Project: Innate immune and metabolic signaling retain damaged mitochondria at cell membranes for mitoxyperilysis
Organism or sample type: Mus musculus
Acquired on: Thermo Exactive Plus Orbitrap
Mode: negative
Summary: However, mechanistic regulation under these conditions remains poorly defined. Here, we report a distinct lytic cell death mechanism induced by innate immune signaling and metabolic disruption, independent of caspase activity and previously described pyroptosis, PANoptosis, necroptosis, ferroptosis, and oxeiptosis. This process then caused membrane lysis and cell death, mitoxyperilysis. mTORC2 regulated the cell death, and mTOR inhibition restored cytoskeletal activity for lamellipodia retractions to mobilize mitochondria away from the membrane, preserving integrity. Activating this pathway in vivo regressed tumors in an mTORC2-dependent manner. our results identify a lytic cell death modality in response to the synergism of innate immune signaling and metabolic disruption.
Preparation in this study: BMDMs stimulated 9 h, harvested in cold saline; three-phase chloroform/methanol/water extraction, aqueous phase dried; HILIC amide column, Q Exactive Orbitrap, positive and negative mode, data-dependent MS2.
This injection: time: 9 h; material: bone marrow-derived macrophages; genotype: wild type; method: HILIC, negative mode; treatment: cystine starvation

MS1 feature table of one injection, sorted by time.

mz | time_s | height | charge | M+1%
836.0146 | 840 | 3.5e4 | - | -
299.1165 | 840 | 3.4e4 | - | -
837.9533 | 842 | 1.1e5 | 2 | 100
840.4624 | 842 | 8.3e4 | 2 | 78
702.8775 | 842 | 6.4e4 | 2 | 108
326.2084 | 842 | 5.1e4 | - | -
845.4623 | 842 | 3.5e4 | 2 | 63
448.2203 | 842 | 3.1e4 | - | -
851.9686 | 844 | 2.9e5 | 2 | 112
838.9607 | 844 | 2.9e5 | 2 | 66
329.1272 | 844 | 2.5e5 | 1 | 17
810.9276 | 844 | 1.8e5 | 2 | 67
824.9433 | 844 | 1.1e5 | 2 | 73
154.9338 | 844 | 6.0e4 | - | -
459.2395 | 844 | 5.7e4 | - | -
330.1668 | 847 | 2.5e5 | 1 | 15
236.0787 | 847 | 9.3e4 | - | -
495.2162 | 847 | 5.9e4 | - | -
504.2281 | 847 | 4.1e4 | - | -
319.1333 | 847 | 3.5e4 | - | -
140.9759 | 849 | 3.3e5 | - | -
144.9700 | 849 | 1.1e5 | - | -
129.8684 | 849 | 4.9e4 | - | -
127.8695 | 849 | 4.0e4 | - | -
191.8166 | 849 | 3.9e4 | - | -
193.8134 | 849 | 3.7e4 | - | -
751.4468 | 849 | 3.6e4 | - | -
393.1909 | 849 | 3.3e4 | - | -
201.0257 | 849 | 3.3e4 | - | -
91.9666 | 849 | 3.2e4 | - | -
239.0591 | 852 | 6.9e5 | 1 | 9
96.9221 | 852 | 3.6e5 | - | -
122.9758 | 852 | 2.7e5 | - | -
312.9826 | 852 | 1.1e5 | - | -
125.8728 | 852 | 6.5e4 | - | -
106.9227 | 852 | 4.7e4 | - | -
334.9484 | 852 | 4.6e4 | - | -
250.9813 | 852 | 3.7e4 | - | -
261.0411 | 852 | 3.5e4 | - | -
172.9580 | 852 | 3.4e4 | - | -
162.7835 | 852 | 3.3e4 | - | -
113.0608 | 852 | 3.1e4 | - | -
261.1276 | 854 | 6.5e5 | 1 | 9
261.0547 | 854 | 3.7e5 | 1 | 8
265.1320 | 854 | 2.9e5 | - | -
330.2034 | 854 | 2.0e5 | - | -
330.9555 | 854 | 1.5e5 | - | -
332.9520 | 854 | 1.3e5 | - | -
152.9365 | 854 | 1.1e5 | - | -
357.2142 | 854 | 1.0e5 | - | -
267.1290 | 854 | 9.9e4 | - | -
129.8694 | 854 | 8.8e4 | - | -
293.1755 | 854 | 8.5e4 | - | -
314.9799 | 854 | 8.1e4 | - | -
227.1036 | 854 | 6.9e4 | - | -
401.2404 | 854 | 6.6e4 | - | -
188.8839 | 854 | 5.6e4 | - | -
207.9339 | 854 | 5.1e4 | - | -
297.0052 | 854 | 4.8e4 | - | -
230.1527 | 854 | 4.4e4 | - | -
108.9198 | 854 | 4.2e4 | - | -
147.0452 | 856 | 9.7e5 | 1 | 11
200.0483 | 856 | 7.3e5 | 1 | 9
295.9371 | 856 | 3.7e5 | - | -
134.8836 | 856 | 2.3e5 | 1 | 7
829.9537 | 856 | 2.1e5 | 2 | 101
257.9943 | 856 | 1.6e5 | - | -
259.9912 | 856 | 1.2e5 | - | -
162.8186 | 856 | 1.1e5 | - | -
318.1128 | 856 | 9.7e4 | - | -
125.9464 | 856 | 7.2e4 | - | -
297.9343 | 856 | 6.9e4 | - | -
255.9679 | 856 | 6.6e4 | - | -
162.8944 | 856 | 6.0e4 | - | -
160.8959 | 856 | 5.7e4 | - | -
164.8607 | 856 | 5.7e4 | - | -
302.0658 | 856 | 5.7e4 | - | -
217.0030 | 856 | 5.5e4 | - | -
315.9893 | 856 | 5.5e4 | - | -
150.8597 | 856 | 4.9e4 | - | -
275.9689 | 856 | 4.5e4 | - | -
166.0508 | 856 | 4.3e4 | - | -
152.8567 | 856 | 3.4e4 | - | -
190.0544 | 859 | 8.1e5 | 1 | 9
167.8347 | 859 | 7.7e5 | - | -
816.9459 | 859 | 6.0e5 | 2 | 96
140.9759 | 859 | 2.8e5 | - | -
142.9729 | 859 | 2.7e5 | - | -
187.0378 | 859 | 1.7e5 | - | -
125.8729 | 859 | 1.5e5 | - | -
540.2046 | 859 | 1.2e5 | - | -
150.8610 | 859 | 1.0e5 | - | -
74.9398 | 859 | 9.6e4 | - | -
222.9679 | 859 | 8.8e4 | - | -
173.0819 | 859 | 7.8e4 | - | -
123.9493 | 859 | 6.6e4 | - | -
143.0351 | 859 | 5.4e4 | - | -
789.9226 | 861 | 7.3e5 | 2 | 74
823.9536 | 861 | 2.4e5 | 2 | 75
127.8734 | 861 | 1.5e5 | - | -
267.0803 | 861 | 1.1e5 | - | -
201.8020 | 861 | 1.1e5 | - | -
129.8680 | 861 | 8.6e4 | - | -
160.7883 | 861 | 8.3e4 | - | -
226.0310 | 861 | 7.5e4 | - | -
162.8033 | 861 | 6.1e4 | - | -
164.8935 | 861 | 5.4e4 | - | -
168.9893 | 861 | 4.8e4 | - | -
329.1271 | 863 | 1.4e5 | - | -
782.9151 | 863 | 1.2e5 | 2 | 96
61.0176 | 863 | 9.0e4 | - | -
284.0012 | 863 | 3.5e4 | - | -
261.9529 | 866 | 4.9e5 | - | -
170.8322 | 866 | 4.3e5 | - | -
803.9382 | 866 | 4.2e5 | 2 | 63
166.0639 | 866 | 2.9e5 | - | -
300.1926 | 866 | 2.8e5 | 1 | 10
138.8601 | 866 | 2.8e5 | - | -
169.8321 | 866 | 2.3e5 | - | -
336.1696 | 866 | 2.1e5 | - | -
129.8705 | 866 | 1.8e5 | - | -
190.0511 | 866 | 1.4e5 | - | -
261.1240 | 866 | 1.3e5 | - | -
263.9499 | 866 | 1.2e5 | - | -
467.2098 | 866 | 1.2e5 | - | -
207.0774 | 866 | 1.2e5 | - | -
226.0070 | 866 | 1.2e5 | - | -
172.8301 | 866 | 1.2e5 | - | -
221.9837 | 866 | 1.1e5 | - | -
162.8949 | 866 | 1.1e5 | - | -
172.8265 | 866 | 1.0e5 | - | -
168.0608 | 866 | 1.0e5 | - | -
162.8034 | 866 | 9.6e4 | - | -
146.0612 | 866 | 8.6e4 | - | -
371.2301 | 866 | 7.5e4 | - | -
162.7812 | 866 | 6.7e4 | - | -
158.9164 | 866 | 6.1e4 | - | -
162.8982 | 866 | 5.4e4 | - | -
160.7845 | 866 | 3.6e4 | - | -
131.8659 | 866 | 3.4e4 | - | -
166.0178 | 868 | 9.2e5 | 1 | 6
195.8107 | 868 | 6.8e5 | - | -
243.0620 | 868 | 5.5e5 | 1 | 7
199.8049 | 868 | 4.1e5 | - | -
335.0503 | 868 | 3.8e5 | - | -
130.0510 | 868 | 3.1e5 | - | -
832.9651 | 868 | 2.9e5 | 2 | 88
337.0475 | 868 | 2.7e5 | - | -
125.8729 | 868 | 1.9e5 | - | -
147.0676 | 868 | 1.5e5 | - | -
224.0099 | 868 | 1.3e5 | - | -
201.0880 | 868 | 1.3e5 | - | -
196.0283 | 868 | 1.3e5 | - | -
162.8168 | 868 | 1.3e5 | - | -
162.7849 | 868 | 1.3e5 | - | -
403.1137 | 868 | 1.2e5 | - | -
162.7851 | 868 | 1.2e5 | - | -
189.0339 | 868 | 1.1e5 | - | -
160.8205 | 868 | 1.1e5 | - | -
286.1772 | 868 | 1.1e5 | - | -
172.8291 | 868 | 9.5e4 | - | -
166.9839 | 868 | 8.7e4 | - | -
283.0683 | 868 | 8.7e4 | - | -
282.0045 | 868 | 8.1e4 | - | -
153.0306 | 868 | 8.1e4 | - | -
164.7823 | 868 | 7.2e4 | - | -
160.8835 | 868 | 6.4e4 | - | -
164.8748 | 868 | 6.2e4 | - | -
166.9105 | 868 | 6.0e4 | - | -
160.8991 | 868 | 5.8e4 | - | -
160.8154 | 868 | 4.9e4 | - | -
242.0781 | 871 | 3.4e5 | - | -
279.0841 | 871 | 1.0e5 | - | -
784.9113 | 871 | 9.2e4 | - | -
156.8474 | 871 | 9.0e4 | - | -
364.1879 | 871 | 6.6e4 | - | -
91.6330 | 871 | 6.1e4 | - | -
83.0248 | 871 | 5.7e4 | - | -
171.0665 | 871 | 5.3e4 | - | -
131.8662 | 871 | 5.1e4 | - | -
290.0877 | 873 | 2.4e5 | 1 | 8
854.9216 | 873 | 1.1e5 | - | -
170.9110 | 873 | 1.0e5 | - | -
326.0646 | 873 | 8.2e4 | - | -
127.8971 | 873 | 4.4e4 | - | -
855.9216 | 875 | 1.3e5 | - | -
157.0508 | 875 | 1.0e5 | - | -
193.8141 | 875 | 7.7e4 | - | -
229.1343 | 875 | 6.1e4 | - | -
162.7971 | 875 | 5.8e4 | - | -
106.9228 | 875 | 5.4e4 | - | -
891.8863 | 875 | 4.1e4 | - | -
307.1119 | 878 | 3.9e5 | 1 | 9
108.8901 | 878 | 7.8e4 | - | -
61.0175 | 878 | 6.4e4 | - | -
154.9340 | 878 | 6.1e4 | - | -
292.7343 | 878 | 5.9e4 | - | -
110.8678 | 878 | 4.0e4 | - | -
134.8661 | 880 | 1.0e6 | - | -
708.3538 | 880 | 1.0e6 | - | -
628.4287 | 880 | 1.0e6 | - | -
114.8941 | 880 | 9.9e5 | - | -
634.4204 | 880 | 9.3e5 | - | -
412.6212 | 880 | 6.7e5 | - | -
132.9464 | 880 | 6.5e5 | - | -
710.3510 | 880 | 6.2e5 | - | -
702.3623 | 880 | 6.2e5 | - | -
782.2876 | 880 | 5.8e5 | 1 | 5
780.2902 | 880 | 5.6e5 | - | -
552.4964 | 880 | 5.5e5 | - | -
562.4845 | 880 | 5.4e5 | - | -
636.4173 | 880 | 5.3e5 | - | -
778.2933 | 880 | 4.8e5 | - | -
488.5506 | 880 | 4.5e5 | - | -
626.4315 | 880 | 3.1e5 | - | -
188.8260 | 880 | 3.1e5 | - | -
264.7561 | 880 | 2.7e5 | - | -
854.2238 | 880 | 2.1e5 | - | -
852.2264 | 880 | 2.0e5 | - | -
712.3488 | 880 | 2.0e5 | - | -
776.2965 | 880 | 2.0e5 | 1 | 12
134.9435 | 880 | 1.9e5 | - | -
856.2208 | 880 | 1.8e5 | - | -
340.6859 | 880 | 1.7e5 | - | -
414.6185 | 880 | 1.5e5 | - | -
858.2184 | 880 | 1.5e5 | - | -
817.2565 | 880 | 1.2e5 | - | -
316.7229 | 880 | 9.8e4 | - | -
294.7317 | 880 | 9.2e4 | - | -
220.7992 | 880 | 8.3e4 | - | -
783.9044 | 882 | 1.0e5 | - | -
192.9585 | 882 | 9.9e4 | - | -
850.8409 | 882 | 9.7e4 | 2 | 140
108.9319 | 882 | 9.6e4 | - | -
137.0244 | 882 | 9.5e4 | - | -
296.7290 | 882 | 8.8e4 | - | -
868.9317 | 882 | 8.6e4 | 2 | 75
108.9139 | 882 | 4.2e4 | - | -
318.7200 | 882 | 3.4e4 | - | -
868.4303 | 882 | 3.2e4 | - | -
227.1400 | 885 | 6.4e5 | - | -
70.9456 | 885 | 4.0e5 | - | -
87.9724 | 885 | 2.8e5 | - | -
311.1069 | 885 | 2.8e5 | - | -
813.8736 | 885 | 2.4e5 | - | -
89.9695 | 885 | 1.9e5 | - | -
812.8733 | 885 | 1.4e5 | - | -
127.8700 | 885 | 1.3e5 | - | -
814.3740 | 885 | 1.2e5 | - | -
277.0859 | 885 | 1.0e5 | - | -
232.9753 | 885 | 9.6e4 | - | -
193.9790 | 885 | 7.1e4 | - | -
775.9075 | 887 | 9.6e5 | 2 | 84
257.9602 | 887 | 5.6e5 | - | -
243.0620 | 887 | 3.9e5 | - | -
830.9618 | 887 | 3.8e5 | - | -
259.9570 | 887 | 3.5e5 | - | -
160.8958 | 887 | 1.1e5 | - | -
221.9835 | 887 | 7.4e4 | - | -
117.0557 | 887 | 7.2e4 | - | -
170.8293 | 889 | 7.8e5 | - | -
215.0327 | 889 | 5.5e5 | - | -
167.8346 | 889 | 5.3e5 | - | -
170.8322 | 889 | 3.6e5 | - | -
72.9427 | 889 | 3.5e5 | - | -
261.9529 | 889 | 2.2e5 | - | -
217.0297 | 889 | 2.2e5 | - | -
196.0283 | 889 | 2.0e5 | - | -
73.0291 | 889 | 1.8e5 | - | -
819.4547 | 889 | 1.6e5 | - | -
261.0547 | 889 | 1.4e5 | - | -
173.0820 | 889 | 1.2e5 | - | -
83.0248 | 889 | 9.9e4 | - | -
122.9758 | 889 | 9.1e4 | - | -
105.0193 | 889 | 8.4e4 | - | -
103.0400 | 889 | 8.3e4 | - | -
804.4395 | 889 | 8.1e4 | - | -
90.0276 | 889 | 7.6e4 | - | -
112.9855 | 889 | 7.1e4 | - | -
128.0353 | 892 | 7.9e5 | - | -
131.0350 | 892 | 2.9e5 | - | -
116.0353 | 892 | 2.7e5 | - | -
85.0292 | 892 | 2.6e5 | - | -
129.0557 | 892 | 2.6e5 | - | -
159.0665 | 892 | 2.2e5 | - | -
119.0350 | 892 | 1.9e5 | - | -
145.0507 | 892 | 1.7e5 | - | -
98.0247 | 892 | 1.5e5 | - | -
158.0824 | 892 | 1.5e5 | - | -
187.0975 | 892 | 1.4e5 | - | -
162.8624 | 892 | 1.3e5 | - | -
102.0196 | 892 | 9.6e4 | - | -
99.0088 | 892 | 6.0e4 | - | -
247.1121 | 892 | 5.2e4 | - | -
215.1288 | 892 | 4.8e4 | - | -
129.0193 | 894 | 4.0e5 | - | -
88.0038 | 894 | 1.3e5 | - | -
674.5141 | 896 | 9.1e5 | - | -
852.3860 | 896 | 7.4e5 | 1 | 82
824.4033 | 896 | 7.3e5 | 1 | 77
765.4469 | 896 | 7.2e5 | 1 | 73
503.6305 | 896 | 5.8e5 | - | -
764.4487 | 896 | 5.6e5 | - | -
706.4885 | 896 | 5.6e5 | - | -
501.6332 | 896 | 5.4e5 | - | -
732.4721 | 896 | 4.9e5 | - | -
614.5572 | 896 | 4.5e5 | - | -
850.3885 | 896 | 4.3e5 | - | -
768.4431 | 896 | 3.6e5 | - | -
684.4987 | 896 | 3.5e5 | - | -
739.4615 | 896 | 3.5e5 | - | -
561.5899 | 896 | 3.1e5 | - | -
802.4142 | 896 | 3.1e5 | - | -
821.4073 | 896 | 3.0e5 | - | -
92.9371 | 896 | 3.0e5 | - | -
882.3626 | 896 | 3.0e5 | - | -
883.3624 | 896 | 2.8e5 | - | -
881.3648 | 896 | 2.7e5 | - | -
121.9440 | 896 | 2.7e5 | - | -
762.4514 | 896 | 2.6e5 | - | -
92.9513 | 896 | 2.1e5 | - | -
858.3770 | 896 | 2.1e5 | - | -
885.3583 | 896 | 1.6e5 | - | -
711.4810 | 896 | 1.6e5 | - | -
879.3688 | 896 | 1.5e5 | - | -
295.8197 | 896 | 1.4e5 | - | -
293.8228 | 896 | 1.3e5 | - | -
92.9146 | 896 | 5.9e4 | - | -
96.9871 | 896 | 4.8e4 | - | -
92.9423 | 896 | 4.7e4 | - | -
94.9064 | 896 | 3.6e4 | - | -
651.5244 | 898 | 8.6e5 | - | -
793.4276 | 898 | 4.4e5 | - | -
822.4062 | 898 | 3.9e5 | - | -
672.5152 | 898 | 2.3e5 | - | -
720.5072 | 898 | 1.8e5 | - | -
820.4089 | 898 | 1.5e5 | - | -
547.3622 | 898 | 1.1e5 | - | -
94.9367 | 898 | 8.2e4 | - | -
788.4351 | 901 | 2.2e5 | - | -
730.4749 | 901 | 8.9e4 | - | -
694.5240 | 901 | 8.3e4 | - | -
682.5022 | 903 | 6.2e5 | - | -
827.3988 | 903 | 2.1e5 | - | -
664.5451 | 903 | 1.9e5 | - | -
571.6154 | 903 | 1.7e5 | - | -
94.9491 | 903 | 1.4e5 | - | -
895.3836 | 903 | 1.3e5 | - | -
839.4231 | 903 | 1.2e5 | - | -
94.9390 | 903 | 3.6e4 | - | -
863.4099 | 905 | 1.6e5 | - | -
848.3917 | 905 | 1.6e5 | - | -
880.3653 | 905 | 1.2e5 | - | -
168.8361 | 905 | 8.8e4 | - | -
92.9164 | 905 | 8.1e4 | - | -
646.5319 | 908 | 9.1e5 | - | -
735.4676 | 908 | 6.9e5 | - | -
568.5797 | 908 | 4.8e5 | - | -
652.5228 | 908 | 4.1e5 | 1 | 49
645.5332 | 908 | 4.0e5 | - | -
856.3798 | 908 | 3.5e5 | - | -
733.4703 | 908 | 3.0e5 | - | -
805.4493 | 908 | 2.7e5 | - | -
92.9377 | 908 | 2.5e5 | - | -
92.9187 | 908 | 2.4e5 | - | -
92.9043 | 908 | 2.4e5 | - | -
628.5770 | 908 | 1.8e5 | - | -
778.4673 | 908 | 1.7e5 | - | -
94.9006 | 908 | 1.6e5 | - | -
94.9155 | 908 | 1.6e5 | - | -
188.8840 | 908 | 1.5e5 | - | -
94.9350 | 908 | 1.5e5 | - | -
693.5261 | 908 | 1.5e5 | - | -
156.8778 | 910 | 1.0e6 | - | -
820.4669 | 910 | 8.8e5 | - | -
662.5480 | 910 | 8.0e5 | 1 | 51
748.4901 | 910 | 6.9e5 | - | -
690.5303 | 910 | 6.7e5 | 1 | 60
698.5582 | 910 | 6.7e5 | - | -
688.5331 | 910 | 6.5e5 | - | -
689.5317 | 910 | 6.4e5 | - | -
630.5733 | 910 | 6.3e5 | - | -
758.5147 | 910 | 6.1e5 | - | -
658.5536 | 910 | 6.1e5 | - | -
601.5925 | 910 | 6.0e5 | - | -
602.5913 | 910 | 5.0e5 | - | -
687.5347 | 910 | 4.9e5 | - | -
814.4759 | 910 | 4.9e5 | - | -
633.5693 | 910 | 4.7e5 | - | -
670.5764 | 910 | 4.5e5 | - | -
762.5094 | 910 | 4.5e5 | - | -
836.4273 | 910 | 4.4e5 | 1 | 66
603.5900 | 910 | 4.2e5 | - | -
629.5747 | 910 | 4.0e5 | - | -
835.4268 | 910 | 3.9e5 | - | -
657.5554 | 910 | 3.9e5 | - | -
750.4875 | 910 | 3.8e5 | - | -
221.0931 | 910 | 3.7e5 | - | -
570.6191 | 910 | 3.6e5 | - | -
807.4465 | 910 | 3.5e5 | 1 | 81
